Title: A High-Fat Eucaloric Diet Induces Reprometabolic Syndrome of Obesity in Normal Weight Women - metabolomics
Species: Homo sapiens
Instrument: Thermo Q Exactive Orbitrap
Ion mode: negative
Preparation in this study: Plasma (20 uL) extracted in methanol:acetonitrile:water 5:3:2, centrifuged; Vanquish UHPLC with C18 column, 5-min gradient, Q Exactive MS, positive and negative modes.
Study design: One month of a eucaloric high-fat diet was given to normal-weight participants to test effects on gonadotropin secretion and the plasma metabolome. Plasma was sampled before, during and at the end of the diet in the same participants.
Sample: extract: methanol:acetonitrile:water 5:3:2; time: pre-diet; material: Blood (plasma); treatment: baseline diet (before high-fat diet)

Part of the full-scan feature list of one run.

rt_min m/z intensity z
3.69 159.942 8.0e4 -
3.69 262.988 7.7e4 -
3.69 292.132 7.6e4 -
3.69 212.077 7.4e4 -
3.69 128.010 6.8e4 -
3.69 150.049 6.6e4 -
3.69 190.109 5.5e4 -
3.70 140.939 9.9e4 -
3.70 100.925 6.8e4 -
3.70 203.105 5.1e4 -
3.71 200.057 2.8e5 -
3.71 217.084 1.3e5 -
3.71 205.966 1.2e5 -
3.71 137.071 7.6e4 -
3.71 206.076 7.3e4 -
3.71 180.041 6.6e4 -
3.72 132.922 1.6e5 -
3.72 211.081 7.3e4 -
3.72 189.097 7.1e4 -
3.73 174.933 8.1e4 -
3.73 192.088 6.7e4 -
3.73 148.087 4.6e4 -
3.74 885.551 1.9e5 1
3.74 156.944 1.8e5 -
3.74 201.957 1.3e5 -
3.74 178.066 1.1e5 -
3.74 899.494 8.9e4 -
3.74 248.080 8.1e4 -
3.74 702.598 7.8e4 -
3.74 611.330 7.5e4 -
3.74 612.386 7.2e4 -
3.74 688.582 7.1e4 -
3.74 207.088 7.1e4 -
3.74 213.097 6.2e4 -
3.74 535.408 5.6e4 -
3.74 66.016 5.3e4 -
3.74 231.088 5.2e4 -
3.74 473.385 8.2e4 -
3.74 185.074 8.1e4 -
3.75 346.993 3.1e5 -
3.76 194.049 1.5e5 -
3.76 288.073 1.1e5 -
3.76 922.491 1.0e5 1
3.76 861.550 5.8e4 -
3.76 124.058 5.0e4 -
3.76 92.013 3.8e4 -
3.76 134.893 1.6e5 -
3.76 253.217 6.5e4 -
3.76 403.325 5.4e4 -
3.77 898.492 1.3e5 -
3.77 595.495 1.2e5 -
3.77 816.577 3.2e5 1
3.77 818.592 2.9e5 1
3.77 890.592 2.7e5 1
3.77 700.529 2.3e5 1
3.77 744.556 1.9e5 1
3.77 764.546 1.5e5 1
3.77 806.592 1.3e5 1
3.77 820.607 1.2e5 1
3.77 748.529 8.4e4 -
3.77 93.399 7.8e4 -
3.77 96.066 7.5e4 -
3.77 453.272 7.2e4 -
3.77 161.935 7.2e4 -
3.77 752.563 7.1e4 -
3.77 830.593 7.0e4 -
3.77 844.609 6.8e4 -
3.77 871.692 6.8e4 -
3.77 722.514 6.5e4 -
3.77 257.847 6.5e4 -
3.77 161.913 6.3e4 -
3.77 521.389 6.0e4 -
3.77 87.842 5.4e4 -
3.78 160.935 3.9e5 -
3.78 256.846 3.4e5 -
3.78 876.577 2.4e5 1
3.78 201.906 7.6e4 -
3.78 207.105 6.8e4 -
3.78 164.034 6.6e4 -
3.78 174.886 6.0e4 -
3.78 846.548 4.1e4 -
3.79 802.561 3.7e5 1
3.79 248.961 3.2e5 -
3.79 173.056 3.1e5 -
3.79 180.972 3.1e5 -
3.79 804.577 2.9e5 1
3.79 101.932 2.7e5 -
3.79 262.976 2.1e5 -
3.79 750.529 2.0e5 1
3.79 194.988 1.9e5 -
3.79 351.203 1.7e5 -
3.79 316.948 1.3e5 -
3.79 894.548 1.2e5 1
3.79 844.533 1.1e5 -
3.79 98.938 1.1e5 -
3.79 102.018 1.0e5 -
3.79 918.548 1.0e5 1
3.79 129.975 1.0e5 -
3.79 91.842 8.6e4 -
3.79 252.904 8.5e4 -
3.79 857.676 8.2e4 -
3.79 94.509 8.1e4 -
3.79 274.886 6.9e4 -
3.79 167.020 6.8e4 -
3.79 142.928 6.3e4 -
3.79 102.931 6.3e4 -
3.79 86.284 5.9e4 -
3.79 185.915 5.8e4 -
3.79 932.564 5.6e4 -
3.79 538.316 4.9e4 -
3.79 84.989 4.8e4 -
3.79 144.066 4.6e4 -
3.79 264.935 4.5e4 -
3.79 94.620 4.2e4 -
3.79 91.953 4.1e4 -
3.79 632.319 3.2e4 -
3.80 564.331 2.8e5 1
3.80 196.022 2.5e5 -
3.80 116.034 2.0e5 -
3.80 128.958 1.9e5 -
3.80 387.115 1.4e5 -
3.80 145.923 1.4e5 -
3.80 330.964 1.0e5 -
3.80 154.995 1.0e5 -
3.80 159.040 9.2e4 -
3.80 102.955 8.6e4 -
3.80 105.018 6.9e4 -
3.80 216.062 6.6e4 -
3.80 202.047 6.0e4 -
3.80 130.050 5.8e4 -
3.80 142.050 4.6e4 -
3.80 359.990 4.3e4 -
3.80 71.012 1.7e5 -
3.80 480.310 1.3e5 -
3.80 342.000 1.1e5 -
3.80 461.965 7.1e4 -
3.80 203.082 6.7e4 -
3.80 634.335 6.6e4 -
3.80 117.054 6.3e4 -
3.80 167.996 5.0e4 -
3.80 443.920 3.4e4 -
3.81 155.990 2.4e5 -
3.81 172.997 1.5e5 -
3.81 636.351 7.9e4 -
3.81 103.039 6.5e4 -
3.81 478.295 6.4e4 -
3.81 401.131 4.9e4 -
3.81 221.082 4.5e4 -
3.81 276.992 4.3e4 -
3.81 638.369 3.8e4 -
3.81 266.919 3.6e4 -
3.81 348.001 2.3e5 -
3.81 170.006 7.3e4 -
3.81 552.331 6.1e4 -
3.81 834.529 4.8e4 -
3.81 858.549 4.5e4 -
3.81 138.970 4.4e4 -
3.82 347.003 2.9e5 -
3.82 588.331 2.7e5 1
3.82 578.347 2.6e5 -
3.82 476.279 2.0e5 1
3.82 142.974 1.8e5 -
3.82 241.092 1.2e5 -
3.82 348.998 1.1e5 -
3.82 209.004 8.1e4 -
3.82 908.564 6.2e4 -
3.82 650.366 6.2e4 -
3.82 131.070 5.2e4 -
3.82 164.071 4.6e4 -
3.82 652.384 4.4e4 -
3.82 666.400 4.4e4 -
3.82 638.278 4.3e4 -
3.82 368.985 3.6e4 -
3.82 761.582 3.4e4 -
3.82 602.347 3.4e5 1
3.82 156.990 2.6e5 -
3.82 198.931 8.8e4 -
3.82 786.530 7.6e4 1
3.82 157.086 6.8e4 -
3.82 223.020 5.7e4 -
3.82 217.046 5.0e4 -
3.82 810.531 4.4e4 -
3.82 227.101 3.8e4 -
3.82 664.383 3.6e4 -
3.82 143.020 3.3e4 -
3.82 248.973 3.2e4 -
3.83 159.938 3.8e5 -
3.83 156.944 1.3e5 -
3.83 165.018 1.3e5 -
3.83 137.023 7.4e4 -
3.83 213.085 6.7e4 -
3.83 176.092 5.9e4 -
3.83 99.007 4.2e4 -
3.83 302.964 4.1e4 -
3.83 255.108 4.1e4 -
3.83 175.079 3.3e4 -
3.84 122.032 1.0e5 -
3.84 215.009 9.0e4 -
3.84 146.024 6.5e4 -
3.84 171.019 5.0e4 -
